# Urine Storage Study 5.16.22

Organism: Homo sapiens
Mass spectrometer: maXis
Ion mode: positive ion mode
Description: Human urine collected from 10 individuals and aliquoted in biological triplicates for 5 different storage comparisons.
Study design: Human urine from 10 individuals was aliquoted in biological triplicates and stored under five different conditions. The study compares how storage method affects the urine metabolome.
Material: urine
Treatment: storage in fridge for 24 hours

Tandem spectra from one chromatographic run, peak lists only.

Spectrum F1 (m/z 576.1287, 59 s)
254.0342 100%
181.0724 88%
415.0836 56%
236.0228 43%
210.0452 39%
397.0718 35%
287.1000 32%
327.1040 30%
272.0445 30%
345.1103 24%
192.0350 18%
228.0564 16%
130.0506 15%
309.0903 13%
218.0148 12%
416.0813 12%
371.0890 11%
398.0797 10%
182.0722 9%
174.0245 9%
383.0845 9%
188.0701 8%
353.0809 7%
309.1386 7%
328.1009 6%
265.1162 6%
358.0573 5%
219.0163 5%

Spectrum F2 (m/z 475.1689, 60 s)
287.1013 100%
136.0620 77%
211.0580 21%
298.0985 19%
288.1053 13%
270.0745 8%
137.0648 5%
130.0500 3%
151.0489 3%
325.0591 3%

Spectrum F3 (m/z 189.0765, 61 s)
162.0555 100%
144.0451 40%
116.0504 24%
118.0666 11%
163.0600 10%
146.0620 8%
143.0735 8%
89.0375 5%
120.0796 5%
123.0711 5%
145.0489 4%
160.0760 4%
122.0597 4%
111.0425 4%
81.0344 4%

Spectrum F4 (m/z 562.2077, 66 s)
136.0620 100%
298.0974 33%
383.0834 14%
329.1341 13%
295.1025 7%
339.0931 7%
299.1011 6%
311.1242 5%
137.0655 5%
163.0424 4%
287.1018 4%
330.1382 3%
381.0899 3%
145.0309 3%
384.0874 3%

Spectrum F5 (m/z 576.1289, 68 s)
254.0339 100%
415.0807 64%
236.0236 57%
397.0742 50%
228.0541 41%
192.0358 38%
210.0448 37%
272.0435 37%
327.1047 28%
287.0993 24%
218.0116 21%
416.0880 20%
309.1375 18%
345.1148 17%
255.0383 16%
309.0853 16%
130.0503 16%
383.0805 15%
174.0232 15%
371.0895 9%
229.0563 9%
398.0754 8%
202.0487 7%
265.1191 7%
346.1188 6%
211.0441 6%
237.0303 6%
310.0876 5%

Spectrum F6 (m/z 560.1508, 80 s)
383.0831 100%
329.1357 88%
339.0943 56%
295.1035 48%
311.1245 36%
381.0909 25%
330.1389 24%
293.1137 17%
118.0645 17%
384.0874 17%
399.1046 15%
296.1059 13%
287.1025 13%
331.1323 12%
312.1254 11%
294.1176 8%
337.1046 6%
166.0868 6%
382.0943 6%
355.0869 6%
400.1063 5%
105.0350 5%
313.1184 5%
265.1209 5%
340.1004 4%
401.1048 4%
130.0500 4%
327.1105 4%

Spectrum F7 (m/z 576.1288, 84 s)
254.0338 100%
415.0816 78%
236.0236 56%
397.0709 45%
210.0434 36%
218.0131 34%
228.0542 32%
327.1017 31%
272.0448 29%
192.0336 28%
345.1125 23%
174.0228 19%
383.0814 16%
416.0826 16%
255.0369 12%
371.0939 11%
398.0736 10%
353.0774 9%
328.1036 6%
358.0592 6%
287.0973 6%
237.0296 5%
265.1172 4%
372.1000 4%
211.0456 4%
309.0855 3%
180.0644 3%
339.0940 3%

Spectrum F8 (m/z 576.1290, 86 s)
254.0347 100%
415.0826 74%
236.0236 57%
397.0708 43%
210.0442 37%
228.0550 29%
218.0121 28%
345.1122 28%
327.1028 27%
192.0335 27%
272.0437 26%
174.0213 17%
309.0901 12%
416.0842 10%
383.0857 10%
371.0928 9%
255.0361 9%
398.0729 7%
211.0467 6%
328.1033 5%
358.0603 5%
309.1436 5%
229.0588 5%
346.1162 5%
353.0823 5%
339.0938 4%
130.0497 4%
265.1207 4%

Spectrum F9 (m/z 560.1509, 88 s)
383.0826 100%
329.1349 80%
295.1029 46%
339.0928 45%
311.1256 29%
330.1358 17%
202.0482 16%
381.0913 14%
118.0654 14%
384.0868 13%
293.1114 13%
331.1326 12%
312.1264 8%
399.1040 7%
296.1062 6%
294.1153 6%
287.1010 5%
355.1127 4%
340.0917 4%
382.0945 4%
313.1228 4%
105.0323 4%
337.1098 3%
400.1085 3%

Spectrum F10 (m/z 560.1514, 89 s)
383.0831 100%
329.1351 98%
295.1037 66%
339.0922 56%
311.1242 33%
330.1371 24%
293.1144 19%
384.0868 18%
331.1311 18%
118.0648 18%
399.1030 18%
287.0998 14%
381.0876 12%
312.1284 11%
313.1230 10%
296.1067 8%
400.1094 8%
355.1160 7%
342.0834 7%
105.0344 6%
294.1205 6%
130.0516 6%
356.1211 6%
337.1005 6%
297.0948 6%
340.0974 6%
299.1116 5%
382.0953 5%

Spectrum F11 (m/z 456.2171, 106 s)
175.0792 100%
192.1047 21%
115.0755 17%
176.0819 10%
177.0755 7%
265.1188 6%
130.0495 4%
97.0676 4%

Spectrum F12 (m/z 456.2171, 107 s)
175.0791 100%
115.0756 16%
176.0809 13%
192.1034 12%
97.0648 10%
130.0501 9%
190.1483 3%

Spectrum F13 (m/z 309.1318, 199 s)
309.1314 100%
85.0272 11%
177.0544 11%
130.0653 10%
163.0720 8%
307.1144 8%
119.0855 8%
174.0938 7%
95.0496 7%
157.1019 6%
143.0865 6%
136.0867 6%
77.0395 6%
133.1017 5%
107.0506 5%
161.0968 5%
105.0725 5%
135.0446 5%
231.1015 5%
126.0963 5%
173.0971 5%
207.1003 4%
247.1010 4%

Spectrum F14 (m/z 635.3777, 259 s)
329.1843 100%
330.1876 22%
231.1419 18%
248.1699 7%
153.1281 6%
232.1464 4%

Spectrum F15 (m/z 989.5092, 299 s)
319.2276 100%
320.2315 20%
273.2226 17%
301.2174 13%
255.2127 6%
274.2234 4%

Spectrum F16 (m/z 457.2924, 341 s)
298.1926 100%
324.1714 80%
106.0654 74%
132.0456 39%
299.1967 19%
325.1754 18%
225.1051 10%
133.0461 10%
205.1361 10%
397.2605 7%
107.0686 6%
199.1222 5%
398.2661 5%

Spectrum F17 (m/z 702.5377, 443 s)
184.0740 100%
133.0859 14%
503.3094 10%
89.0600 8%
644.0110 8%
86.0952 4%
123.0803 4%
338.2805 4%
337.1184 3%
161.1275 3%
337.2751 3%

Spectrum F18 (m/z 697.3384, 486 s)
581.2438 100%
637.3061 81%
659.2881 33%
582.2463 29%
638.3098 29%
525.1804 22%
393.0872 15%
337.0251 8%
660.2930 7%
639.3118 6%
526.1866 6%
583.2488 5%

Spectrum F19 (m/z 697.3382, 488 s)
581.2434 100%
637.3065 64%
659.2887 29%
582.2467 29%
525.1805 25%
638.3101 24%
393.0868 17%
337.0241 10%
660.2928 7%
526.1843 6%
583.2498 6%
639.3139 5%
469.1178 4%

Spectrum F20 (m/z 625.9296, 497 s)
623.0308 100%
622.0305 22%
624.0308 20%
541.0103 11%
478.9961 7%
540.0101 6%
559.0157 4%
477.9874 3%

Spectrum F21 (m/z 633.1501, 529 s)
633.1505 100%
357.0660 6%
355.0766 4%
287.0045 3%
224.0639 3%
286.0092 3%
356.0676 3%
295.1602 3%
299.0628 2%
301.0595 2%
361.0236 2%
329.1557 2%
631.3680 2%
149.0443 2%
631.4849 2%
239.1253 2%

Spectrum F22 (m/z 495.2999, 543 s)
495.3014 100%
493.3130 18%
493.2441 6%
109.1005 6%
251.1129 5%
193.0825 4%
351.1778 4%
235.1352 4%

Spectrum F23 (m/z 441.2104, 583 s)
123.0417 100%
89.0605 84%
133.0852 82%
181.0837 66%
267.1223 66%
121.0634 55%
311.1508 53%
183.0651 49%
165.0545 49%
233.1898 46%
295.1490 37%
209.1158 35%
165.0915 35%
439.2016 35%
438.2205 30%
197.0788 30%
195.0992 28%

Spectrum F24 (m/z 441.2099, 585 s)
193.0844 100%
239.0907 87%
123.0451 81%
89.0620 64%
181.0815 61%
237.1072 53%
439.2240 51%
165.0875 49%
209.0763 49%
114.0664 46%
133.0885 44%
137.0586 44%
279.1556 41%
163.0708 40%
121.1056 40%
251.1239 39%
83.0857 39%
293.1335 36%

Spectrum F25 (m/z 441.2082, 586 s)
137.0572 100%
89.0612 98%
197.0783 90%
181.0860 90%
315.1843 73%
123.0426 70%
121.0647 70%
163.0750 62%
251.1261 54%
165.0943 51%
240.1540 51%
193.0829 49%
233.1943 49%
93.0708 47%
133.0850 46%
80.9498 45%
307.1525 45%

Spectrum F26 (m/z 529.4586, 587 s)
529.4578 100%
527.4439 19%
123.0422 15%
223.0929 10%
197.0848 10%
209.0808 8%
527.2533 8%
133.0860 7%
193.0833 6%
134.0907 6%
283.1201 6%
207.1031 5%
527.3170 5%
139.0646 5%
114.0685 5%
211.0990 5%
195.0956 5%
181.0837 5%
269.1316 5%
313.1281 5%

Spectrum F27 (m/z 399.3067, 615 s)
399.3088 100%
165.0918 16%
121.0654 13%
209.0794 11%
237.1089 10%
397.1866 8%
197.0767 7%
207.0948 6%
397.2942 6%
89.0601 6%
271.1564 6%
397.2172 6%
133.0891 5%
283.2644 5%
83.0869 5%

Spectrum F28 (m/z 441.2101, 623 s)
123.0424 100%
237.1105 88%
163.0709 46%
89.0613 44%
439.2338 40%
133.0865 40%
114.0649 38%
295.1516 37%
165.0937 35%
197.0807 33%
277.2174 33%
267.1208 32%
121.0641 32%
253.1400 28%
315.1783 28%
295.1222 27%
193.0808 26%
235.0940 26%

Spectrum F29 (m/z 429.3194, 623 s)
429.3203 100%
123.0437 9%
114.0674 8%
207.1028 7%
197.0815 7%
255.1194 7%
181.0846 5%
283.1162 5%

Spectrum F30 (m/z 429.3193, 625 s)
429.3203 100%
209.0818 15%
137.0598 8%
223.0933 7%
197.0781 6%
111.0787 6%
114.0660 6%
119.0865 5%
